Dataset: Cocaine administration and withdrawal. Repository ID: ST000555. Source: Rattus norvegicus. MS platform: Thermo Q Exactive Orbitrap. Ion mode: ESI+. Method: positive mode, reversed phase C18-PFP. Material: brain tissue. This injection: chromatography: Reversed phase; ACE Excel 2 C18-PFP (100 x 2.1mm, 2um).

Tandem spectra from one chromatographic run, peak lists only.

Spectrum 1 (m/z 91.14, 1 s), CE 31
large [> 20 %]: 73.12
small [≤ 5 %]: 75.22

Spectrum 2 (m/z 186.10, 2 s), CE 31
large [> 20 %]: 110.18 / 167.09 / 168.32 / 169.08 / 170.00
medium [5–20 %]: 77.14 / 95.13 / 104.17 / 120.03 / 123.28 / 139.14 / 143.01 / 151.23 / 157.10

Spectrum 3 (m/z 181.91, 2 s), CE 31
large [> 20 %]: 133.10 / 134.12 / 135.10 / 164.00
medium [5–20 %]: 136.12 / 163.23
small [≤ 5 %]: 105.13 / 123.15 / 138.11 / 140.03 / 153.14 / 154.14 / 162.18 / 165.05

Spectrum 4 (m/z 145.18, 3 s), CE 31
large [> 20 %]: 85.12 / 127.05
medium [5–20 %]: 86.20 / 99.09 / 101.99 / 103.12
small [≤ 5 %]: 98.21 / 100.25 / 109.16 / 115.16 / 117.13 / 118.05 / 128.10

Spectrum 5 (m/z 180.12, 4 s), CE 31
large [> 20 %]: 133.10 / 134.11 / 161.98 / 163.17
medium [5–20 %]: 135.16 / 151.02 / 152.06 / 161.08
small [≤ 5 %]: 105.10 / 123.06 / 132.16 / 137.17 / 138.15 / 146.97

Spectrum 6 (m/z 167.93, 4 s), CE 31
large [> 20 %]: 121.10 / 123.13 / 125.18 / 139.09 / 140.20 / 149.05 / 150.01 / 151.12
medium [5–20 %]: 105.20 / 107.16 / 109.20 / 122.15 / 124.30 / 135.08

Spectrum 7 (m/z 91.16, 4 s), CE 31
large [> 20 %]: 73.07
small [≤ 5 %]: 63.03 / 75.22

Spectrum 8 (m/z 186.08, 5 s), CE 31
large [> 20 %]: 110.07 / 167.12 / 168.22 / 169.05 / 170.03
medium [5–20 %]: 77.18 / 95.15 / 104.05 / 120.10 / 123.19 / 139.12 / 142.93 / 151.12 / 157.10

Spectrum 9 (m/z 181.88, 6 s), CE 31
large [> 20 %]: 133.15 / 134.14 / 135.11 / 163.98
medium [5–20 %]: 136.12 / 163.27
small [≤ 5 %]: 123.11 / 139.10 / 149.06 / 153.05 / 154.14 / 160.94 / 161.94 / 165.03

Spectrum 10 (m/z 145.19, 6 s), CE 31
large [> 20 %]: 85.13 / 127.12
medium [5–20 %]: 86.21 / 99.08 / 102.01 / 103.14
small [≤ 5 %]: 98.14 / 100.11 / 109.21 / 115.15 / 117.10 / 126.21 / 128.15

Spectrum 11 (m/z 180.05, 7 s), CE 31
large [> 20 %]: 133.10 / 134.14 / 161.12 / 162.07 / 163.08
medium [5–20 %]: 132.35 / 135.15 / 146.97 / 151.07 / 152.09
small [≤ 5 %]: 105.01 / 121.09 / 123.11 / 150.40

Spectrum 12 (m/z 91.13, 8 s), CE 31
large [> 20 %]: 73.10
medium [5–20 %]: 72.21
small [≤ 5 %]: 63.22 / 75.19 / 91.11

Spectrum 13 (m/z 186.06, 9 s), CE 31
large [> 20 %]: 110.17 / 167.12 / 168.23 / 169.07 / 170.08
medium [5–20 %]: 95.14 / 104.15 / 120.03 / 123.12 / 139.14 / 142.49 / 143.14 / 151.17 / 157.24

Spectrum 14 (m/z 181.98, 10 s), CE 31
large [> 20 %]: 133.09 / 134.14 / 135.13 / 163.97
medium [5–20 %]: 105.13 / 136.12 / 163.25
small [≤ 5 %]: 123.11 / 140.06 / 153.05 / 154.08 / 161.11 / 162.15 / 165.09

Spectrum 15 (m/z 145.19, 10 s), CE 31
large [> 20 %]: 85.13 / 127.02
medium [5–20 %]: 86.11 / 99.09 / 101.97 / 103.16
small [≤ 5 %]: 98.11 / 109.03 / 117.09 / 118.18 / 128.03

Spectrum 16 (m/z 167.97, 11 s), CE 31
large [> 20 %]: 121.15 / 123.18 / 139.18 / 140.21 / 149.07 / 150.01 / 151.08
medium [5–20 %]: 105.08 / 107.16 / 109.15 / 122.16 / 125.20 / 134.99
small [≤ 5 %]: 111.10

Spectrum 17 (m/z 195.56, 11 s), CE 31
large [> 20 %]: 133.19 / 149.16 / 151.06 / 152.02 / 154.12 / 162.98 / 164.07 / 167.15 / 168.14 / 177.07 / 178.04 / 179.08 / 180.20
medium [5–20 %]: 97.09

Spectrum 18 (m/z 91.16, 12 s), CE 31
large [> 20 %]: 73.07
small [≤ 5 %]: 75.07

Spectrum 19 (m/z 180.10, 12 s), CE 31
large [> 20 %]: 133.10 / 134.13 / 161.97 / 163.03
medium [5–20 %]: 135.14 / 151.01 / 152.13 / 160.99
small [≤ 5 %]: 104.98 / 132.10 / 138.15 / 146.95 / 148.07 / 164.03

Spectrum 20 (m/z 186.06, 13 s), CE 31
large [> 20 %]: 110.10 / 142.94 / 167.07 / 168.20 / 169.06 / 170.06
medium [5–20 %]: 77.13 / 95.03 / 104.09 / 120.12 / 123.19 / 139.09 / 151.21 / 157.14

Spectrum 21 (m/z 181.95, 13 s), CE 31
large [> 20 %]: 133.16 / 134.15 / 135.13 / 163.29 / 164.01
medium [5–20 %]: 136.17
small [≤ 5 %]: 105.14 / 123.20 / 138.35 / 140.16 / 153.11 / 154.08 / 162.07 / 165.12

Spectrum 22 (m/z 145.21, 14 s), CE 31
large [> 20 %]: 85.13 / 127.01
medium [5–20 %]: 86.10 / 99.16 / 103.18
small [≤ 5 %]: 98.17 / 101.98 / 115.08 / 117.08 / 128.15

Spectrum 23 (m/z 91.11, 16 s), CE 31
large [> 20 %]: 73.21
medium [5–20 %]: 72.59
small [≤ 5 %]: 62.31 / 63.23 / 74.61

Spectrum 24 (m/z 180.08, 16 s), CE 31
large [> 20 %]: 133.10 / 134.14 / 162.06 / 163.09
medium [5–20 %]: 132.24 / 135.10 / 151.02 / 152.09 / 161.14
small [≤ 5 %]: 105.17 / 138.25 / 144.97 / 147.18 / 153.18

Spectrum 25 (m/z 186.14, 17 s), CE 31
large [> 20 %]: 167.07 / 168.28 / 169.08 / 170.04
medium [5–20 %]: 77.10 / 95.09 / 104.15 / 110.12 / 120.05 / 123.21 / 139.11 / 142.93 / 151.18 / 157.10

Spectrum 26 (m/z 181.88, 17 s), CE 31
large [> 20 %]: 133.10 / 134.14 / 135.12 / 163.97
medium [5–20 %]: 163.23
small [≤ 5 %]: 123.07 / 136.08 / 138.14 / 140.20 / 153.08 / 154.15 / 161.06 / 162.13 / 165.07

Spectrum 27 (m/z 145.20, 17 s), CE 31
large [> 20 %]: 85.13 / 127.10
medium [5–20 %]: 86.14 / 99.15 / 102.01 / 103.17
small [≤ 5 %]: 98.13 / 100.22 / 109.17 / 117.08 / 118.04 / 126.25 / 128.17

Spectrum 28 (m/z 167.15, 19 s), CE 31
large [> 20 %]: 120.10 / 121.12 / 123.19 / 139.13 / 149.10 / 150.15
medium [5–20 %]: 105.15 / 107.12 / 109.16 / 125.16 / 135.12 / 138.12 / 140.18 / 148.18

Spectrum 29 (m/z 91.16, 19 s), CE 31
large [> 20 %]: 73.09
small [≤ 5 %]: 75.13

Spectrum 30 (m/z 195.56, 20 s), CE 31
large [> 20 %]: 149.17 / 151.01 / 152.06 / 162.97 / 163.97 / 167.04 / 168.09 / 177.10 / 178.06 / 180.05
medium [5–20 %]: 89.05 / 97.09 / 153.11 / 178.98

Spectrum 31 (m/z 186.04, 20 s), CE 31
large [> 20 %]: 110.10 / 167.10 / 169.05 / 170.03
medium [5–20 %]: 77.11 / 95.11 / 104.03 / 120.10 / 123.22 / 139.13 / 143.11 / 151.15 / 157.08 / 168.24

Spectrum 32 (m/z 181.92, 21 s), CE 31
large [> 20 %]: 133.14 / 134.16 / 135.12 / 163.29 / 164.03
medium [5–20 %]: 136.22
small [≤ 5 %]: 105.17 / 123.15 / 139.15 / 140.09 / 153.08 / 154.14 / 162.07 / 165.08

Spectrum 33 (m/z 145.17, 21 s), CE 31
large [> 20 %]: 85.11 / 127.02
medium [5–20 %]: 86.13 / 99.16 / 102.07 / 103.07
small [≤ 5 %]: 98.10 / 100.11 / 109.05 / 115.20 / 117.15 / 118.17 / 128.16

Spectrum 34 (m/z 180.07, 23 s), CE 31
large [> 20 %]: 133.11 / 134.12 / 162.03 / 163.16
medium [5–20 %]: 132.31 / 135.21 / 150.95 / 152.16 / 161.13
small [≤ 5 %]: 105.08 / 123.14 / 138.11 / 144.98 / 147.01

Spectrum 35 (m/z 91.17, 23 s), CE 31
large [> 20 %]: 73.17
medium [5–20 %]: 72.49
small [≤ 5 %]: 59.11 / 63.03

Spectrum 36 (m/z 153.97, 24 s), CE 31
large [> 20 %]: 135.20 / 135.97
medium [5–20 %]: 93.17 / 95.15 / 107.18 / 109.13 / 121.16 / 125.09
small [≤ 5 %]: 81.16 / 97.14 / 108.08 / 111.18 / 126.13 / 137.07

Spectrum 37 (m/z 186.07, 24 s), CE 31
large [> 20 %]: 110.05 / 167.06 / 168.20 / 169.07 / 169.97
medium [5–20 %]: 95.04 / 104.18 / 111.10 / 120.09 / 123.08 / 139.09 / 143.00 / 151.20 / 157.11

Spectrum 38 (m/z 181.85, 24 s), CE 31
large [> 20 %]: 133.13 / 134.13 / 135.12 / 163.95
medium [5–20 %]: 136.10 / 163.08
small [≤ 5 %]: 121.21 / 123.16 / 139.22 / 149.05 / 153.06 / 154.10 / 162.02 / 165.02

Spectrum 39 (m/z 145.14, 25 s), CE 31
large [> 20 %]: 85.13 / 127.09
medium [5–20 %]: 86.12 / 99.08 / 101.99 / 103.20
small [≤ 5 %]: 71.21 / 97.05 / 98.18 / 115.16 / 117.14 / 126.19

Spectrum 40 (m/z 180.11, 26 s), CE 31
large [> 20 %]: 133.11 / 134.16 / 162.00 / 163.09
medium [5–20 %]: 105.10 / 132.29 / 135.14 / 151.09 / 152.17 / 161.06
small [≤ 5 %]: 123.13 / 137.10 / 138.14 / 146.98

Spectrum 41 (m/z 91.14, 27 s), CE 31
large [> 20 %]: 73.16
small [≤ 5 %]: 75.03 / 90.76

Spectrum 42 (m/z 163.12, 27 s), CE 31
large [> 20 %]: 89.16 / 107.07 / 145.04 / 145.95
medium [5–20 %]: 101.12 / 117.08 / 118.04 / 119.05 / 132.01 / 133.98 / 135.15
small [≤ 5 %]: 121.18 / 144.01 / 147.09

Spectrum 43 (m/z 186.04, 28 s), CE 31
large [> 20 %]: 110.14 / 167.09 / 168.23 / 169.09 / 170.09
medium [5–20 %]: 95.15 / 104.15 / 120.08 / 123.24 / 139.13 / 142.95 / 149.10 / 151.12 / 157.13

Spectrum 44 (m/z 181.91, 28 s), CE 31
large [> 20 %]: 133.12 / 134.14 / 135.18 / 163.98
medium [5–20 %]: 136.12 / 163.24
small [≤ 5 %]: 105.03 / 123.17 / 140.17 / 153.15 / 154.14 / 161.07 / 161.96 / 165.08

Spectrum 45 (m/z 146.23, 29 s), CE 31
large [> 20 %]: 72.14 / 75.13 / 129.12
medium [5–20 %]: 112.13
small [≤ 5 %]: 58.19 / 85.15 / 127.07 / 136.75

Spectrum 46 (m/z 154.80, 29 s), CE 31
large [> 20 %]: 93.16 / 109.14 / 135.95 / 137.06
medium [5–20 %]: 95.20 / 108.19 / 110.12 / 111.18 / 113.16 / 126.13 / 127.07
small [≤ 5 %]: 97.18 / 99.17 / 123.21

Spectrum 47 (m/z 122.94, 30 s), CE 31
large [> 20 %]: 79.16 / 81.20 / 95.18 / 100.07 / 105.00 / 114.65
medium [5–20 %]: 57.18 / 67.16 / 94.12 / 104.16 / 123.23
small [≤ 5 %]: 77.11 / 78.23 / 115.47

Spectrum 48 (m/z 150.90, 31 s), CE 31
large [> 20 %]: 107.23 / 123.10 / 131.94 / 132.94
medium [5–20 %]: 109.19
small [≤ 5 %]: 89.09 / 93.17 / 104.30 / 106.61 / 122.14 / 134.05 / 150.85

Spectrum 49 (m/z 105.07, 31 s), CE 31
large [> 20 %]: 87.17
small [≤ 5 %]: 105.06

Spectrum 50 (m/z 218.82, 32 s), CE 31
large [> 20 %]: 200.89
medium [5–20 %]: 218.87

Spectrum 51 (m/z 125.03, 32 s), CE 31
large [> 20 %]: 85.03 / 97.17 / 115.16
medium [5–20 %]: 81.13 / 95.13 / 98.12 / 101.75 / 103.21 / 106.12 / 107.07 / 116.14
small [≤ 5 %]: 68.93 / 82.21 / 92.88

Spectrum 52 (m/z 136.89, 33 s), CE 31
large [> 20 %]: 117.98 / 119.04
medium [5–20 %]: 93.13 / 95.19 / 108.08 / 109.10 / 116.98 / 128.24
small [≤ 5 %]: 81.15 / 91.10 / 94.15 / 107.16 / 112.89 / 115.98

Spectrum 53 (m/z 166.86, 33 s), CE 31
large [> 20 %]: 120.06 / 121.11 / 123.11 / 136.58 / 139.10 / 148.11 / 149.00 / 157.75
medium [5–20 %]: 60.23 / 107.17 / 124.08 / 125.15 / 135.03 / 138.23

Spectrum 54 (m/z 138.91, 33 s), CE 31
large [> 20 %]: 95.02 / 111.13 / 120.98
medium [5–20 %]: 83.12 / 93.09 / 96.19 / 108.97 / 110.15 / 122.08 / 129.69
small [≤ 5 %]: 81.20 / 94.16 / 97.11 / 139.03

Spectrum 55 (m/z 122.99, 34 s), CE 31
large [> 20 %]: 79.02 / 81.20 / 95.17 / 104.15 / 123.03
medium [5–20 %]: 57.30 / 67.17 / 94.09 / 100.12 / 105.12
small [≤ 5 %]: 61.11 / 63.08 / 96.04 / 113.64

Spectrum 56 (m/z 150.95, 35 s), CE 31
large [> 20 %]: 132.91
medium [5–20 %]: 107.19 / 123.11
small [≤ 5 %]: 109.21 / 122.11 / 127.07 / 150.94

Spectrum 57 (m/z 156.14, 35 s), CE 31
large [> 20 %]: 110.13
small [≤ 5 %]: 95.10 / 111.11

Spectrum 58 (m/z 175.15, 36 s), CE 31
large [> 20 %]: 60.10 / 116.05 / 130.17 / 157.16 / 158.11
medium [5–20 %]: 70.10
small [≤ 5 %]: 72.18 / 112.17 / 113.29 / 114.20 / 117.16 / 131.26 / 140.09 / 159.21

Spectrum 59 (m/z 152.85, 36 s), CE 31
large [> 20 %]: 70.25 / 85.03 / 95.21 / 101.24 / 108.01 / 109.25 / 124.23 / 125.22 / 134.10 / 135.06 / 136.26
medium [5–20 %]: 93.12 / 99.10 / 107.06

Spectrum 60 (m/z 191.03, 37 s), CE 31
large [> 20 %]: 122.93

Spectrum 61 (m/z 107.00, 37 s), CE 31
large [> 20 %]: 60.14 / 88.09 / 107.00
medium [5–20 %]: 61.27 / 79.41 / 89.13

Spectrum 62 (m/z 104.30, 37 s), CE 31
large [> 20 %]: 60.11 / 104.10
small [≤ 5 %]: 58.22 / 61.23 / 86.38

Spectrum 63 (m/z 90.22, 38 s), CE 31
large [> 20 %]: 72.12

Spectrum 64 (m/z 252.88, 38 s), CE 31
large [> 20 %]: 234.11 / 235.13
medium [5–20 %]: 90.15 / 126.12 / 127.12 / 128.04 / 130.18 / 147.96
small [≤ 5 %]: 163.16 / 164.07 / 193.05 / 201.63 / 211.02 / 243.29

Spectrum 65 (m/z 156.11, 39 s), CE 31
large [> 20 %]: 110.10
small [≤ 5 %]: 58.18 / 95.10 / 111.15

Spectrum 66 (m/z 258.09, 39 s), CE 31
large [> 20 %]: 104.13

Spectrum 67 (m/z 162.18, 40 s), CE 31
large [> 20 %]: 60.14 / 102.12 / 103.08
medium [5–20 %]: 85.13
small [≤ 5 %]: 61.26 / 104.18

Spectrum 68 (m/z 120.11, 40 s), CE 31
large [> 20 %]: 74.11 / 102.07

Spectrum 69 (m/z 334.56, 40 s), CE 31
large [> 20 %]: 261.01
medium [5–20 %]: 99.08 / 162.98 / 173.11 / 243.12
small [≤ 5 %]: 109.01 / 145.10 / 148.14 / 155.10 / 169.37 / 170.15 / 172.15 / 280.07 / 317.09

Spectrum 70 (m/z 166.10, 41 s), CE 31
large [> 20 %]: 74.12 / 75.09 / 149.02
medium [5–20 %]: 56.19 / 131.05 / 147.92
small [≤ 5 %]: 100.12 / 102.13 / 119.94

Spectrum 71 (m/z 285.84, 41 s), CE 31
large [> 20 %]: 267.98
small [≤ 5 %]: 90.09 / 170.12

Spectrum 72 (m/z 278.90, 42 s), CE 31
large [> 20 %]: 260.88
small [≤ 5 %]: 134.14 / 145.14 / 180.16 / 181.04 / 204.92

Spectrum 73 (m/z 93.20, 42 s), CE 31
large [> 20 %]: 75.18
medium [5–20 %]: 57.13

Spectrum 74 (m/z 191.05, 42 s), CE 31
large [> 20 %]: 93.07
medium [5–20 %]: 75.14 / 99.01
small [≤ 5 %]: 57.09

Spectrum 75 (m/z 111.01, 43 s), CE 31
large [> 20 %]: 68.24 / 81.08 / 82.17 / 83.05 / 93.10 / 103.07 / 111.02
medium [5–20 %]: 69.15 / 94.20
small [≤ 5 %]: 75.08 / 84.12 / 88.14 / 92.07 / 101.35

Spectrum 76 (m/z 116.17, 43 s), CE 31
large [> 20 %]: 70.10
small [≤ 5 %]: 71.17

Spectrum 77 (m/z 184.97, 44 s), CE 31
large [> 20 %]: 93.14
small [≤ 5 %]: 57.12 / 75.08 / 86.12 / 110.03 / 139.16 / 156.11 / 167.18

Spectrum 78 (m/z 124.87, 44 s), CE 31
large [> 20 %]: 69.03 / 81.12 / 82.14 / 83.07 / 95.95 / 97.06 / 106.19 / 107.20
medium [5–20 %]: 57.10 / 68.11 / 108.28 / 125.08
small [≤ 5 %]: 105.32 / 109.14

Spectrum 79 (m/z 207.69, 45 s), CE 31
large [> 20 %]: 88.18 / 109.00 / 189.08 / 190.05
medium [5–20 %]: 133.18 / 134.11 / 151.18 / 161.06 / 162.16 / 164.08 / 171.09 / 179.21 / 180.10 / 198.32

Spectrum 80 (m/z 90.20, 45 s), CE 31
large [> 20 %]: 72.18
medium [5–20 %]: 62.07

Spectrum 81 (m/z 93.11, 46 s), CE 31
large [> 20 %]: 75.14
medium [5–20 %]: 57.12

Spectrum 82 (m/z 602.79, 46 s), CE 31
large [> 20 %]: 324.91 / 486.64 / 504.68
medium [5–20 %]: 260.99 / 342.22 / 422.39 / 423.01 / 440.94 / 503.81 / 584.77
small [≤ 5 %]: 278.94 / 302.30 / 342.85 / 485.33

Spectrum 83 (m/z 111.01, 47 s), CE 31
large [> 20 %]: 69.16 / 82.23 / 83.08 / 93.08
medium [5–20 %]: 55.00 / 67.23 / 68.12 / 84.04 / 94.14 / 111.22
small [≤ 5 %]: 70.13 / 81.06 / 92.10

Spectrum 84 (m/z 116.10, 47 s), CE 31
large [> 20 %]: 70.08
small [≤ 5 %]: 116.15

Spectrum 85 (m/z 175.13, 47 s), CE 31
large [> 20 %]: 112.06 / 129.00 / 157.04
small [≤ 5 %]: 70.15 / 115.16 / 116.09 / 130.05 / 139.36 / 140.03 / 158.10

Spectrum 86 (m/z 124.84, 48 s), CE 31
large [> 20 %]: 80.95 / 96.26 / 97.08 / 106.07 / 107.07
medium [5–20 %]: 57.24 / 68.19 / 69.22 / 79.07 / 82.07 / 83.19 / 93.05 / 108.15 / 125.12

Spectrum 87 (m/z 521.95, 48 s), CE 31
large [> 20 %]: 324.89 / 485.98 / 486.80
medium [5–20 %]: 342.83 / 504.71
small [≤ 5 %]: 270.85 / 288.84 / 342.03 / 384.82 / 484.85 / 503.79

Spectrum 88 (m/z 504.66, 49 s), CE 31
large [> 20 %]: 325.03 / 405.72 / 407.12 / 412.07
medium [5–20 %]: 237.15 / 281.29 / 281.90 / 342.17 / 408.18 / 412.93 / 444.39 / 486.05 / 486.96 / 505.04

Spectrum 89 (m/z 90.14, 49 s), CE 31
large [> 20 %]: 61.37 / 62.16 / 72.07
small [≤ 5 %]: 55.12 / 59.81 / 73.22

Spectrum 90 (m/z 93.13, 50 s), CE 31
large [> 20 %]: 75.23
medium [5–20 %]: 57.12

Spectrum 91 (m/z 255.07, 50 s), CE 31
large [> 20 %]: 123.16
